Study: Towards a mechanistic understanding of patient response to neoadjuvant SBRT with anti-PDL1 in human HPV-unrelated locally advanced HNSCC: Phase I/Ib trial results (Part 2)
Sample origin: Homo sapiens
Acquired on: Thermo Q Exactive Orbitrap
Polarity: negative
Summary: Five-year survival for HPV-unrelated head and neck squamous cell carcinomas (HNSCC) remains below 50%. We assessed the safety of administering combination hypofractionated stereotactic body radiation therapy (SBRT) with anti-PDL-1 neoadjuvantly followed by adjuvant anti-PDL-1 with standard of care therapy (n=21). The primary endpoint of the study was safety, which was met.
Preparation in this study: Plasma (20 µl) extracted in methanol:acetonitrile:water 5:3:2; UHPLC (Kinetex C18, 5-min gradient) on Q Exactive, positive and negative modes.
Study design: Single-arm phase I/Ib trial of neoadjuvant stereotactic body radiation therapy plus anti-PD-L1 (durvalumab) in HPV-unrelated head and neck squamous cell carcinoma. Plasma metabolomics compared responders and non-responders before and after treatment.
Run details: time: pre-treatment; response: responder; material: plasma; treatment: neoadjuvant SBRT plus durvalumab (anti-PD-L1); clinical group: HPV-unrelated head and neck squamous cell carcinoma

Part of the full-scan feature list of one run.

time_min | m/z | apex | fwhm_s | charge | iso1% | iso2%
0.64 | 266.804 | 8.3e6 | 1 | - | - | -
0.64 | 96.921 | 6.0e6 | 2 | - | - | -
0.64 | 152.883 | 5.6e6 | 1 | - | - | -
0.64 | 150.885 | 5.4e6 | 1 | - | - | -
0.64 | 288.778 | 4.2e6 | 2 | - | - | -
0.64 | 210.842 | 3.6e6 | 1 | - | - | -
0.64 | 208.845 | 2.8e6 | 1 | - | - | -
0.64 | 154.880 | 1.7e6 | 1 | - | - | -
0.64 | 213.001 | 1.5e6 | 3 | 1 | 7 | -
0.64 | 290.775 | 1.2e6 | 2 | - | - | -
0.64 | 272.842 | 9.1e5 | 1 | - | - | -
0.64 | 234.868 | 8.5e5 | 1 | - | - | -
0.64 | 328.919 | 7.3e5 | 1 | - | - | -
0.64 | 163.839 | 7.0e5 | 2 | - | - | -
0.64 | 236.865 | 5.4e5 | 1 | - | - | -
0.64 | 330.916 | 4.7e5 | 1 | - | - | -
0.64 | 175.024 | 4.6e5 | 1 | - | - | -
0.64 | 239.016 | 4.2e5 | 2 | - | - | -
0.64 | 198.839 | 3.9e5 | 2 | - | - | -
0.64 | 386.877 | 3.4e5 | 1 | - | - | -
0.64 | 145.049 | 9.9e6 | 2 | 1 | 6 | -
0.64 | 278.830 | 1.9e6 | 1 | - | - | -
0.64 | 136.876 | 1.4e6 | 1 | - | - | -
0.64 | 276.833 | 1.4e6 | 1 | - | - | -
0.64 | 138.874 | 1.4e6 | 1 | - | - | -
0.64 | 220.871 | 6.9e5 | 1 | - | - | -
0.64 | 218.873 | 6.9e5 | 1 | - | - | -
0.64 | 290.848 | 6.0e5 | 2 | - | - | -
0.65 | 89.023 | 5.5e7 | 2 | 1 | 3 | 1
0.65 | 102.955 | 1.1e7 | 2 | - | - | -
0.65 | 80.915 | 9.6e6 | 2 | - | - | -
0.65 | 116.971 | 9.0e6 | 2 | 1 | 3 | 33
0.65 | 78.917 | 8.8e6 | 2 | - | - | -
0.65 | 146.982 | 7.8e6 | 1 | - | - | -
0.65 | 104.952 | 3.7e6 | 2 | - | - | -
0.65 | 157.011 | 3.7e6 | 2 | - | - | -
0.65 | 148.979 | 2.5e6 | 1 | - | - | -
0.65 | 128.034 | 9.2e5 | 2 | - | - | -
0.65 | 302.874 | 8.6e5 | 1 | - | - | -
0.65 | 286.861 | 8.5e5 | 1 | - | - | -
0.65 | 300.877 | 8.4e5 | 1 | - | - | -
0.65 | 288.859 | 7.5e5 | 1 | - | - | -
0.65 | 324.921 | 7.4e5 | 1 | - | - | -
0.65 | 242.918 | 6.7e5 | 1 | - | - | -
0.65 | 310.906 | 6.0e5 | 1 | - | - | -
0.65 | 228.902 | 5.7e5 | 1 | - | - | -
0.65 | 160.914 | 5.5e5 | 1 | - | - | -
0.65 | 314.893 | 5.3e5 | 2 | - | - | -
0.65 | 244.915 | 5.0e5 | 1 | - | - | -
0.65 | 326.918 | 4.8e5 | 1 | - | - | -
0.65 | 312.903 | 3.8e5 | 1 | - | - | -
0.65 | 230.900 | 3.8e5 | 1 | - | - | -
0.65 | 256.934 | 3.5e5 | 1 | - | - | -
0.65 | 296.890 | 3.4e5 | 1 | - | - | -
0.65 | 162.911 | 3.4e5 | 1 | - | - | -
0.66 | 171.026 | 2.0e6 | 2 | 1 | 5 | -
0.66 | 269.088 | 1.5e6 | 1 | 1 | 9 | -
0.66 | 280.979 | 7.4e5 | 2 | - | - | -
0.66 | 362.982 | 6.8e5 | 1 | - | - | -
0.66 | 252.947 | 6.1e5 | 2 | - | - | -
0.66 | 203.020 | 5.4e5 | 1 | - | - | -
0.66 | 184.959 | 5.0e5 | 2 | - | - | -
0.66 | 198.975 | 4.9e5 | 2 | - | - | -
0.66 | 104.034 | 4.2e5 | 2 | - | - | -
0.66 | 164.956 | 4.1e5 | 3 | - | - | -
0.66 | 338.937 | 4.0e5 | 1 | - | - | -
0.66 | 320.935 | 3.8e5 | 2 | - | - | -
0.66 | 170.943 | 3.2e5 | 2 | - | - | -
0.66 | 350.963 | 3.1e5 | 1 | - | - | -
0.66 | 238.931 | 2.8e5 | 2 | - | - | -
0.66 | 260.981 | 2.6e5 | 1 | - | - | -
0.66 | 392.909 | 2.5e5 | 1 | - | - | -
0.66 | 131.045 | 2.4e5 | 2 | - | - | -
0.66 | 282.958 | 2.4e5 | 2 | - | - | -
0.66 | 321.018 | 2.3e5 | 1 | - | - | -
0.66 | 254.944 | 2.3e5 | 1 | - | - | -
0.66 | 235.019 | 2.2e5 | 1 | - | - | -
0.66 | 282.975 | 2.2e5 | 2 | - | - | -
0.66 | 167.020 | 2.0e7 | 2 | 1 | 5 | -
0.66 | 215.032 | 1.5e7 | 1 | 1 | 7 | 33
0.66 | 145.061 | 5.1e6 | 2 | 1 | 6 | -
0.66 | 101.023 | 3.0e6 | 2 | - | - | -
0.66 | 88.039 | 1.4e6 | 2 | - | - | -
0.66 | 124.006 | 1.1e6 | 2 | - | - | -
0.66 | 118.050 | 1.1e6 | 2 | - | - | -
0.66 | 348.966 | 9.3e5 | 1 | - | - | -
0.66 | 334.950 | 7.5e5 | 2 | - | - | -
0.66 | 156.027 | 6.9e5 | 2 | - | - | -
0.66 | 213.049 | 6.7e5 | 2 | - | - | -
0.66 | 280.989 | 6.3e5 | 3 | - | - | -
0.66 | 430.969 | 5.4e5 | 1 | - | - | -
0.66 | 416.953 | 4.8e5 | 1 | - | - | -
0.66 | 213.016 | 4.5e5 | 1 | - | - | -
0.66 | 295.005 | 4.4e5 | 3 | - | - | -
0.66 | 74.023 | 4.3e5 | 2 | - | - | -
0.66 | 186.038 | 4.2e5 | 2 | - | - | -
0.66 | 170.042 | 4.1e5 | 2 | - | - | -
0.66 | 444.985 | 3.7e5 | 1 | - | - | -
0.66 | 200.053 | 3.1e5 | 1 | - | - | -
0.66 | 498.957 | 3.0e5 | 1 | - | - | -
0.66 | 235.008 | 3.0e5 | 1 | - | - | -
0.66 | 402.938 | 3.0e5 | 1 | - | - | -
0.66 | 258.982 | 2.7e5 | 1 | - | - | -
0.66 | 336.947 | 2.3e5 | 1 | - | - | -
0.66 | 168.017 | 2.3e5 | 1 | - | - | -
0.66 | 131.081 | 2.1e5 | 2 | - | - | -
0.67 | 141.016 | 2.6e7 | 2 | 1 | 4 | 1
0.67 | 179.055 | 1.5e7 | 1 | 1 | 7 | 1
0.67 | 112.984 | 1.1e7 | 2 | 1 | 2 | -
0.67 | 225.061 | 4.3e6 | 1 | 1 | 8 | 13
0.67 | 291.007 | 3.1e6 | 2 | 1 | 7 | -
0.67 | 103.039 | 2.8e6 | 1 | - | - | -
0.67 | 209.004 | 2.5e6 | 2 | 1 | 5 | -
0.67 | 305.023 | 2.5e6 | 2 | 1 | 8 | -
0.67 | 119.034 | 2.5e6 | 1 | 1 | 4 | -
0.67 | 373.010 | 2.4e6 | 2 | 1 | 9 | -
0.67 | 161.044 | 2.3e6 | 2 | - | - | -
0.67 | 223.019 | 2.3e6 | 2 | 1 | 7 | -
0.67 | 276.992 | 2.3e6 | 2 | 1 | 7 | -
0.67 | 113.023 | 2.2e6 | 1 | - | - | -
0.67 | 71.012 | 2.2e6 | 2 | - | - | -
0.67 | 358.995 | 2.0e6 | 2 | 1 | 9 | -
0.67 | 143.034 | 1.8e6 | 2 | - | - | -
0.67 | 194.988 | 1.4e6 | 2 | - | - | -
0.67 | 239.077 | 1.4e6 | 1 | - | - | -
0.67 | 387.026 | 1.3e6 | 2 | 1 | 11 | -
0.67 | 344.979 | 1.2e6 | 1 | - | - | -
0.67 | 455.013 | 1.2e6 | 1 | - | - | -
0.67 | 262.976 | 1.1e6 | 2 | - | - | -
0.67 | 426.982 | 8.5e5 | 1 | - | - | -
0.67 | 523.001 | 8.4e5 | 1 | - | - | -
0.67 | 359.119 | 6.8e5 | 1 | - | - | -
0.67 | 469.029 | 6.2e5 | 1 | - | - | -
0.67 | 131.034 | 6.1e5 | 1 | - | - | -
0.67 | 537.017 | 5.8e5 | 1 | - | - | -
0.67 | 177.039 | 5.6e5 | 2 | - | - | -
0.67 | 180.972 | 5.4e5 | 2 | - | - | -
0.67 | 330.964 | 5.2e5 | 2 | - | - | -
0.67 | 321.080 | 4.3e5 | 1 | - | - | -
0.67 | 605.004 | 4.2e5 | 1 | - | - | -
0.67 | 412.967 | 4.2e5 | 1 | - | - | -
0.67 | 149.044 | 4.0e5 | 2 | - | - | -
0.67 | 248.960 | 3.7e5 | 2 | - | - | -
0.67 | 307.065 | 3.7e5 | 1 | - | - | -
0.67 | 98.023 | 3.5e5 | 4 | - | - | -
0.67 | 85.028 | 3.0e5 | 2 | - | - | -
0.67 | 551.032 | 2.6e5 | 1 | - | - | -
0.67 | 185.042 | 2.3e5 | 1 | - | - | -
0.67 | 181.071 | 1.3e6 | 1 | - | - | -
0.67 | 121.049 | 9.0e5 | 1 | - | - | -
0.67 | 154.061 | 7.2e5 | 1 | - | - | -
0.68 | 114.055 | 1.6e6 | 1 | - | - | -
0.68 | 792.826 | 4.3e6 | 2 | 1 | 16 | -
0.68 | 197.031 | 9.4e5 | 2 | - | - | -
0.68 | 358.953 | 5.2e5 | 1 | - | - | -
0.68 | 672.718 | 5.1e5 | 2 | - | - | -
0.68 | 724.775 | 2.0e5 | 3 | - | - | -
0.69 | 126.903 | 1.9e9 | 2 | - | - | -
0.69 | 568.772 | 2.2e8 | 2 | 1 | 11 | 1
0.69 | 440.860 | 2.1e8 | 2 | 1 | 10 | 1
0.69 | 398.849 | 5.9e7 | 2 | 1 | 9 | -
0.69 | 526.761 | 5.7e7 | 2 | 1 | 9 | -
0.69 | 312.948 | 2.7e7 | 2 | 1 | 11 | 1
0.69 | 458.871 | 2.3e7 | 2 | 1 | 9 | -
0.69 | 586.783 | 1.8e7 | 2 | 1 | 11 | 1
0.69 | 129.054 | 4.6e6 | 2 | 1 | 10 | -
0.69 | 116.070 | 2.7e6 | 2 | - | - | -
0.69 | 481.886 | 2.1e6 | 2 | 1 | 12 | -
0.69 | 486.865 | 1.3e6 | 2 | - | - | -
0.69 | 115.039 | 1.2e6 | 1 | - | - | -
0.69 | 83.049 | 1.2e6 | 2 | - | - | -
0.69 | 224.061 | 8.4e5 | 1 | - | - | -
0.69 | 117.054 | 8.1e5 | 1 | - | - | -
0.69 | 502.861 | 7.6e5 | 2 | - | - | -
0.69 | 173.986 | 6.2e5 | 2 | - | - | -
0.69 | 468.854 | 5.2e5 | 2 | - | - | -
0.69 | 166.896 | 4.9e5 | 2 | - | - | -
0.69 | 455.809 | 4.5e5 | 2 | - | - | -
0.69 | 131.070 | 4.3e5 | 2 | - | - | -
0.69 | 178.050 | 4.1e5 | 1 | - | - | -
0.69 | 476.837 | 4.1e5 | 2 | - | - | -
0.69 | 734.820 | 3.8e5 | 2 | - | - | -
0.69 | 751.822 | 3.4e5 | 2 | - | - | -
0.69 | 253.809 | 2.8e5 | 2 | - | - | -
0.69 | 148.042 | 2.5e5 | 2 | - | - | -
0.69 | 680.750 | 3.6e7 | 2 | 1 | 14 | 2
0.69 | 203.092 | 2.8e7 | 2 | 1 | 11 | 1
0.69 | 472.886 | 2.0e7 | 1 | 1 | 11 | -
0.69 | 276.799 | 9.9e6 | 2 | - | - | -
0.69 | 612.762 | 8.2e6 | 2 | 1 | 13 | -
0.69 | 130.086 | 3.4e6 | 2 | - | - | -
0.69 | 194.891 | 1.9e6 | 2 | - | - | -
0.69 | 670.721 | 1.6e6 | 2 | - | - | -
0.69 | 208.907 | 1.3e6 | 2 | - | - | -
0.69 | 590.753 | 1.1e6 | 2 | - | - | -
0.69 | 180.066 | 1.1e6 | 2 | - | - | -
0.69 | 462.842 | 8.9e5 | 2 | - | - | -
0.69 | 400.865 | 8.2e5 | 2 | - | - | -
0.69 | 198.074 | 7.7e5 | 2 | - | - | -
0.69 | 271.080 | 7.4e5 | 2 | - | - | -
